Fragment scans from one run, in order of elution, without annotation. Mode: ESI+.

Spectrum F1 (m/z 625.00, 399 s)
112.1123:833
149.0235:918
159.0801:284
189.0552:258
207.0656:765
265.1078:790
272.2377:285
373.2199:499
389.2566:314
417.2457:809
447.2925:588
461.1415:999
541.1679:840
609.3814:739

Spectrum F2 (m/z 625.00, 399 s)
112.1124:820
149.0237:901
207.0661:788
264.1961:265
265.1081:792
272.2382:336
303.1689:616
373.2199:318
389.2559:260
417.2460:991
447.2928:683
461.1422:999
541.1693:849
609.3818:649

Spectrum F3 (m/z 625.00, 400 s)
112.1123:730
149.0234:691
156.0776:231
207.0656:574
264.1956:265
265.1078:577
272.2373:323
284.2365:207
303.1682:999
417.2459:916
447.2922:759
461.1413:754
541.1678:579
609.3814:488

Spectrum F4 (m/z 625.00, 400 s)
112.1123:520
149.0238:387
156.0775:186
207.0658:334
264.1957:207
265.1084:323
272.2376:289
303.1684:999
375.3011:233
417.2461:676
447.2925:717
461.1421:409
541.1691:270
609.3823:312

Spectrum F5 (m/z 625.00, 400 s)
112.1123:508
149.0235:254
207.0659:283
264.1964:185
265.1080:232
272.2376:351
303.1681:999
375.3010:570
417.2461:691
447.2928:920
448.2961:215
461.1421:246
557.2208:246
609.3824:268

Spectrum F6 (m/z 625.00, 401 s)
112.1124:440
149.0236:195
207.0660:199
272.2377:356
293.2221:207
303.1683:653
375.3004:890
376.3026:221
417.2458:586
447.2926:999
448.2966:240
461.2725:169
557.2211:361
609.3810:219

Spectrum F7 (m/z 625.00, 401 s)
112.1124:348
193.1335:153
211.1437:134
272.2375:279
293.2226:236
303.1678:288
375.3007:999
376.3033:256
417.2461:450
447.2930:963
448.2963:203
461.2726:154
557.2206:320
609.3811:144

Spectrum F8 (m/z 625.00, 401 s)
112.1123:316
193.1336:130
207.0659:124
272.2375:213
282.2214:125
293.2216:197
303.1668:132
375.3007:891
376.3033:213
417.2461:372
447.2926:999
448.2966:225
461.2726:184
557.2203:232

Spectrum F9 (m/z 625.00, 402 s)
112.1126:271
149.0237:96
207.0659:115
272.2376:166
282.2221:117
293.2225:132
375.3009:562
376.3039:138
417.2458:278
447.2930:999
448.2968:227
461.2718:198
557.2209:116
573.2678:144

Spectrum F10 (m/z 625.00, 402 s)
112.1125:250
149.0237:87
207.0659:114
246.1469:173
272.2373:135
282.2217:74
375.3009:275
417.2463:219
434.3268:87
447.2931:999
448.2966:213
451.2310:85
461.2723:193
573.2678:169

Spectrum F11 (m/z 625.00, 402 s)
112.1123:231
145.0757:106
149.0236:81
207.0657:103
246.1464:267
272.2376:115
309.2337:83
375.3005:116
417.2453:184
447.2925:999
448.2962:223
451.2303:114
461.2719:190
573.2670:174

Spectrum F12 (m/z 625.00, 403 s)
112.1121:218
145.0754:145
149.0236:87
207.0654:106
227.1550:96
246.1465:337
272.2370:102
309.2327:130
417.2453:143
447.2925:999
448.2959:222
451.2302:116
461.2711:184
573.2666:150

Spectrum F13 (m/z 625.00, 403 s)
112.1124:190
145.0763:156
149.0239:77
207.0663:96
227.1554:103
246.1467:294
272.2374:93
309.2329:140
417.2457:116
447.2930:999
448.2971:219
451.2315:80
461.2719:183
573.2670:102

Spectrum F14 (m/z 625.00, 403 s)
112.1126:171
145.0759:118
149.0233:65
207.0655:78
227.1543:73
246.1464:202
272.2377:87
309.2328:104
417.2460:98
434.3272:70
447.2928:999
448.2964:215
459.2353:63
461.2722:182

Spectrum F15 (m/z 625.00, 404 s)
112.1123:154
145.0759:73
149.0238:63
207.0657:72
246.1467:116
272.2381:87
309.2331:62
417.2454:91
434.3267:64
447.2929:999
448.2966:218
459.2357:64
461.2719:194
491.3186:68

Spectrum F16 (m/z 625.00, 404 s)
112.1126:148
146.0604:90
149.0237:58
207.0665:74
268.2062:59
272.2381:86
284.2375:61
287.1739:59
417.2464:95
447.2931:999
448.2964:216
461.2724:204
491.3188:90
543.3171:104

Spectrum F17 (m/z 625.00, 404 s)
112.1122:158
146.0605:127
207.0660:66
272.2368:94
284.2375:69
287.1729:184
292.1286:68
331.2351:68
417.2454:99
447.2924:999
448.2958:215
461.2720:218
491.3183:114
543.3171:153

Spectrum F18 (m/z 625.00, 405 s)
112.1125:162
146.0605:118
207.0661:63
272.2374:98
287.1734:390
288.1764:66
292.1298:65
331.2361:84
417.2468:102
447.2931:999
448.2967:216
461.2723:226
491.3191:137
543.3174:148

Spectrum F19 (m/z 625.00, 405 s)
112.1123:156
146.0608:81
207.0659:71
272.2377:99
284.2368:65
287.1733:628
288.1767:112
331.2361:71
417.2456:97
447.2929:999
448.2967:225
461.2723:233
491.3193:167
543.3177:100

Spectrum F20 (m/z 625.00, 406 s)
112.1125:168
149.0234:64
207.0661:82
272.2379:109
284.2375:72
287.1734:801
288.1767:138
374.3166:98
417.2455:87
447.2929:999
448.2967:219
461.2721:249
491.3188:208
505.2984:59

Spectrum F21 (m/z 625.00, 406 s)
112.1123:201
149.0235:100
207.0658:101
265.1080:114
272.2371:123
287.1732:805
288.1763:134
374.3166:110
417.2456:95
447.2927:999
448.2960:226
461.2722:290
491.3186:286
511.1573:116

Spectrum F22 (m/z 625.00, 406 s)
112.1124:231
149.0235:205
207.0657:167
265.1076:268
272.2378:148
284.2372:104
287.1733:566
447.2929:999
448.2961:216
461.2720:321
491.3189:355
505.2990:138
511.1578:464
512.1610:116

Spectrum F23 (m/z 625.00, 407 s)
112.1122:224
149.0236:390
207.0655:273
265.1075:512
272.2373:147
284.2372:109
287.1734:243
447.2928:839
448.2965:198
461.2720:318
491.3188:374
505.2976:160
511.1573:999
512.1605:247

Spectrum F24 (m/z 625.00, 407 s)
112.1126:143
149.0235:352
207.0657:228
265.1077:487
266.1112:74
272.2378:97
447.2927:458
448.2959:100
461.2724:195
491.3193:243
505.2984:108
511.1576:999
512.1613:245
535.3452:69

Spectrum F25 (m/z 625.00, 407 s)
112.1124:120
149.0237:369
207.0657:228
265.1076:484
266.1110:72
272.2377:83
447.2930:322
448.2966:71
461.2722:158
491.3192:218
505.2986:99
511.1578:999
512.1611:251
535.3447:78

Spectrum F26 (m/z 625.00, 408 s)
112.1124:118
149.0235:368
207.0654:233
265.1075:482
266.1107:73
272.2378:84
447.2928:265
448.2964:62
461.2719:154
491.3190:227
505.2983:107
511.1574:999
512.1611:250
535.3448:100

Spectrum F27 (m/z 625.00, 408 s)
112.1124:145
149.0237:372
207.0657:255
265.1075:466
266.1111:70
272.2374:100
284.2372:63
447.2929:262
461.2723:181
491.3190:276
505.2986:142
511.1574:999
512.1607:250
535.3447:142

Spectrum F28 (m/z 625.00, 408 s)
112.1122:174
149.0236:394
207.0653:299
265.1072:462
272.2372:123
284.2370:79
447.2923:266
461.2716:227
491.3186:337
492.3232:79
505.2977:209
511.1572:999
512.1608:244
535.3448:230

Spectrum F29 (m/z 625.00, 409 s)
112.1124:189
149.0235:394
207.0657:363
265.1076:437
272.2375:122
284.2377:90
447.2932:243
461.2722:245
491.3194:364
492.3228:89
505.2993:260
511.1579:999
512.1616:249
535.3452:299

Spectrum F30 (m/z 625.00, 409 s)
112.1124:177
149.0235:383
207.0655:374
265.1076:423
272.2372:99
284.2374:77
447.2930:183
461.2720:195
491.3189:310
505.2987:233
511.1576:999
512.1611:246
535.3452:315
536.3489:80

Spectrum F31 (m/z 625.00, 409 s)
112.1124:146
149.0237:370
207.0657:360
265.1074:380
272.2376:87
284.2373:68
447.2929:133
461.2719:142
491.3186:242
505.2982:203
511.1576:999
512.1610:245
535.3453:296
536.3484:78

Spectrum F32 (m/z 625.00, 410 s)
112.1123:148
149.0236:380
207.0656:350
265.1075:388
272.2376:85
284.2367:67
447.2923:114
461.2720:131
491.3190:220
505.2979:201
511.1575:999
512.1609:249
535.3448:321
536.3483:86

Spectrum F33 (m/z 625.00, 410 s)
112.1126:166
149.0234:385
207.0655:370
265.1077:390
272.2375:104
284.2367:78
447.2927:103
461.2721:124
491.3189:222
505.2983:237
511.1579:999
512.1615:249
535.3455:402
536.3490:102

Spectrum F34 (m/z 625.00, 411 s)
112.1123:204
149.0235:393
207.0657:400
265.1077:392
272.2375:132
461.2711:134
491.3189:259
505.2985:313
511.1577:999
512.1608:235
535.3450:532
536.3481:136
549.3244:113
579.3707:124

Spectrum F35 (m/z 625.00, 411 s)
112.1126:300
149.0236:446
207.0655:459
265.1077:421
272.2377:184
289.2642:168
491.3192:321
505.2986:421
511.1580:999
512.1617:254
535.3452:766
536.3492:194
549.3241:173
579.3705:221

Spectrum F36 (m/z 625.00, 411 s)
112.1123:277
149.0237:589
207.0657:550
265.1078:398
272.2376:187
453.1157:199
491.3192:283
505.2983:435
511.1577:999
512.1608:240
535.3448:785
536.3481:195
549.3243:186
579.3712:268

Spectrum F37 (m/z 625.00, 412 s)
112.1123:226
149.0236:989
189.0550:311
207.0655:672
265.1077:423
274.2743:221
297.0396:513
355.0812:354
453.1155:499
505.2985:371
511.1577:999
512.1613:252
535.3450:682
579.3709:274

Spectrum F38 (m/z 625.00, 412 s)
149.0237:999
189.0551:412
207.0656:577
265.1077:307
274.2745:219
297.0398:743
355.0816:501
413.1235:289
453.1156:650
505.2990:209
511.1578:701
512.1611:179
535.3453:407
579.3718:214

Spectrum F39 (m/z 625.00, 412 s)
149.0237:999
189.0550:465
207.0656:532
265.1075:238
274.2743:182
297.0397:872
298.0433:148
355.0813:596
413.1232:332
453.1156:764
454.1187:166
511.1576:514
535.3454:279
579.3708:183

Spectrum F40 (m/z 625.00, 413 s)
121.0290:137
149.0237:999
189.0551:520
207.0657:500
265.1078:193
297.0399:963
298.0433:167
355.0816:662
413.1236:374
453.1158:860
454.1191:202
511.1577:364
535.3453:231
579.3713:185

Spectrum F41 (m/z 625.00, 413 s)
149.0237:999
189.0549:522
207.0656:491
265.1072:156
297.0397:983
298.0433:172
355.0812:704
356.0848:140
413.1232:411
453.1156:922
454.1184:213
511.1572:226
535.3449:218
579.3709:204

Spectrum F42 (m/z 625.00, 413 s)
121.0288:136
149.0237:999
189.0550:492
207.0655:462
297.0398:978
298.0435:168
355.0813:698
356.0849:138
413.1234:414
453.1157:967
454.1188:225
511.1572:130
535.3450:214
579.3715:232

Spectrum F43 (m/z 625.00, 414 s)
121.0287:135
149.0236:999
189.0550:460
207.0654:463
297.0397:945
298.0433:156
355.0812:676
356.0850:133
413.1226:389
424.2442:157
453.1152:941
454.1189:217
535.3447:232
579.3709:299

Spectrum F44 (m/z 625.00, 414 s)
149.0235:999
189.0551:418
207.0655:487
265.1077:147
297.0396:861
355.0813:617
413.1227:366
424.2443:156
453.1155:880
454.1188:195
511.1578:217
535.3447:287
549.3249:153
579.3712:410

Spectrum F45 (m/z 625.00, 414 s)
149.0234:999
189.0548:372
207.0654:549
265.1072:193
297.0395:745
355.0808:543
413.1230:335
451.2305:170
453.1150:818
454.1186:176
511.1573:373
535.3450:360
549.3242:214
579.3710:581

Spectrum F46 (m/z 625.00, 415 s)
149.0236:999
189.0549:349
207.0656:535
265.1076:214
297.0398:669
355.0813:489
413.1233:301
453.1155:815
454.1185:185
511.1574:430
535.3446:331
549.3246:230
579.3714:632
580.3749:185

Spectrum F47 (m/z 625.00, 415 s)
149.0235:999
189.0550:365
207.0653:497
265.1077:175
297.0395:716
327.1414:177
355.0811:515
413.1227:309
453.1151:961
454.1184:212
511.1573:300
535.3449:266
549.3238:197
579.3708:537

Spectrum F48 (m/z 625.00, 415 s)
149.0235:999
189.0549:394
207.0654:451
297.0395:782
327.1416:163
355.0812:550
413.1231:321
453.1153:995
454.1187:228
511.1572:170
535.3448:214
549.3239:178
579.3710:478
623.3973:181

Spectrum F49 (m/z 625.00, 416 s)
121.0287:154
149.0235:951
189.0549:382
207.0654:400
265.1074:130
297.0394:753
355.0810:532
413.1230:303
453.1154:999
454.1189:228
535.3444:177
549.3239:156
579.3712:434
623.3969:208

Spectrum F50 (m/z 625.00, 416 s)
121.0289:154
149.0236:892
189.0551:345
207.0656:382
297.0397:688
355.0816:501
413.1237:298
453.1158:999
454.1189:218
535.3450:171
549.3243:151
579.3716:447
580.3750:133
623.3975:256

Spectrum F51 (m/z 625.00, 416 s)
121.0288:159
149.0237:910
189.0552:339
207.0655:380
297.0397:645
355.0815:490
413.1235:294
453.1156:999
454.1192:223
535.3449:197
549.3246:176
579.3715:543
580.3754:154
623.3977:367

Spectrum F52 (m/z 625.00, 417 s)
112.1123:174
149.0236:950
189.0551:336
207.0657:396
297.0397:648
355.0812:485
413.1232:310
453.1155:999
454.1187:215
535.3453:205
549.3243:182
579.3712:618
580.3745:178
623.3972:465

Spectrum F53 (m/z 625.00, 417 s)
112.1127:197
149.0236:981
189.0552:330
207.0656:428
297.0397:636
355.0811:477
413.1231:310
453.1153:999
454.1188:221
535.3453:201
549.3243:192
579.3711:650
593.3505:192
623.3977:560

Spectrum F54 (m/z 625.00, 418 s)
112.1125:220
149.0237:929
189.0553:333
207.0656:415
297.0398:639
355.0816:473
413.1233:295
453.1158:999
454.1192:215
535.3452:199
549.3243:201
579.3713:688
593.3510:220
623.3975:683

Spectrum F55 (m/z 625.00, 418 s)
112.1124:289
149.0235:968
189.0553:334
207.0655:426
297.0398:618
355.0813:462
413.1233:289
453.1156:919
535.3442:232
549.3243:234
579.3710:886
580.3744:249
593.3500:298
623.3972:999

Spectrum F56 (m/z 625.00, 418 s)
84.0811:313
100.1124:215
112.1124:248
149.0235:544
207.0657:266
225.1968:347
297.0397:313
329.2795:197
355.0814:245
453.1155:459
579.3712:784
580.3744:228
593.3506:288
623.3972:999

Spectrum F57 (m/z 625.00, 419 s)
84.0811:381
100.1124:281
112.1124:223
143.1181:205
149.0236:311
207.0656:198
225.1965:488
329.2799:229
453.1160:195
535.3448:166
579.3711:708
580.3744:199
593.3508:271
623.3973:999

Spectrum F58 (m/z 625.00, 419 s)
84.0812:319
100.1124:289
112.1123:213
143.1178:213
149.0236:212
207.0659:166
225.1964:505
272.2375:146
329.2796:212
535.3438:158
579.3705:658
580.3744:182
593.3502:268
623.3971:999

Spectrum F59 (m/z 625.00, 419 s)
84.0812:201
100.1125:263
112.1124:224
143.1177:176
149.0235:192
207.0656:168
225.1964:426
272.2374:142
284.2373:145
555.1833:153
579.3706:578
580.3742:173
593.3502:269
623.3966:999

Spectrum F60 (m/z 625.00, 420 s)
100.1125:192
112.1123:239
135.0808:177
143.1178:125
149.0232:205
207.0654:168
225.1963:298
272.2373:127
284.2372:141
555.1833:141
579.3709:539
580.3749:142
593.3502:257
623.3970:999

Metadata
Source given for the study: cover crops
Study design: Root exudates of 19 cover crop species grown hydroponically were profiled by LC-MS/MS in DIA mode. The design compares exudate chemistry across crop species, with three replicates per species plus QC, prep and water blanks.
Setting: hydroponic
Material: root exudate
Method: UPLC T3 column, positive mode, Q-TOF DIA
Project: CoverCrop RootExudates LCMS/MS DIA
Tags: cover crops, root exudates
MassIVE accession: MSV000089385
